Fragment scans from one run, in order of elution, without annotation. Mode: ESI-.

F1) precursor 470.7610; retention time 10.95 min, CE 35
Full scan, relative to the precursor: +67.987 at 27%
386.7146  100.0%
302.9374  5.3%

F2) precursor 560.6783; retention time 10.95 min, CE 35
476.8167  100.0%

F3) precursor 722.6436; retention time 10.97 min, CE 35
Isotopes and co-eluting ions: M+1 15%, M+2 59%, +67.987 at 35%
638.5432  100.0%
586.7027  14.6%
470.9137  10.1%
554.8104  5.2%

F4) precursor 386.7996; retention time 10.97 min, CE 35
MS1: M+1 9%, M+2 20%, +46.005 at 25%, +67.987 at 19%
302.8976  100.0%

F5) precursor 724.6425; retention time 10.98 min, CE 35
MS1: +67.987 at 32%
640.6823  100.0%
556.6469  20.3%

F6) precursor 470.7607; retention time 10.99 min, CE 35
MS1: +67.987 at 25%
386.7790  100.0%
302.9003  4.3%

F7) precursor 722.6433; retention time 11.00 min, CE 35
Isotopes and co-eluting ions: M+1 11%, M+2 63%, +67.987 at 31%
638.5172  100.0%
554.6469  23.4%
470.6803  6.8%
469.8502  5.8%
636.0800  5.4%
383.7954  4.2%

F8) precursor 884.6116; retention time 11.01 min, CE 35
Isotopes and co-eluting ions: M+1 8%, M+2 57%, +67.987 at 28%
800.3343  100.0%
716.5797  43.1%
632.5005  25.0%
548.6540  23.9%
715.8602  13.9%
799.5064  11.9%
798.4113  8.6%
714.5322  8.1%
631.8265  6.3%

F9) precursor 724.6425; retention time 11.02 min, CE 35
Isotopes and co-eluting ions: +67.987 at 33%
640.5277  100.0%
638.4973  14.7%
556.4634  14.1%
472.9269  4.3%

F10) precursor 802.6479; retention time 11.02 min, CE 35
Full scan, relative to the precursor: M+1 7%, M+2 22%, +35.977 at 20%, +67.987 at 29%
718.5252  100.0%
634.4611  57.5%
550.6135  33.5%
632.5731  14.2%
548.5109  13.9%
717.5534  13.7%
466.5509  9.1%
464.3927  5.6%
716.5553  5.2%

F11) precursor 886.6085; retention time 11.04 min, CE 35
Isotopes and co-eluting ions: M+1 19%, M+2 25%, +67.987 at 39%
802.3167  100.0%
718.5349  65.0%
717.7205  48.8%
634.2634  37.1%
801.4548  29.4%
716.5354  17.9%
550.4398  12.4%
548.7525  10.7%
802.9754  9.1%
464.2753  8.8%
632.3559  7.5%
800.4935  7.2%
576.2253  5.0%
819.1094  4.6%
749.1735  4.0%

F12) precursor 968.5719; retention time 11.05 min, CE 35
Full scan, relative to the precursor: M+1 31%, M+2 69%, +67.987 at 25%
799.8748  100.0%
884.4074  85.4%
716.2004  67.7%
548.3875  35.5%
798.4815  32.5%
800.6180  29.2%
632.7073  26.9%
883.6953  26.7%
632.0187  26.0%
464.4986  11.3%
882.3494  11.2%
714.5826  7.4%
716.8240  5.3%
801.9172  4.9%

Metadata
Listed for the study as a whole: Petroselinum crispum, blank sample
Instrument: LTQ-FT (Thermo Fisher Scientific)
Sample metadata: treatment: cultivation shelf grown, 15N labeled; organism: Petroselinum crispum; tissue: shoot; cultivar: Paramount
Dataset: LC-MS analysis of parsley
Accession: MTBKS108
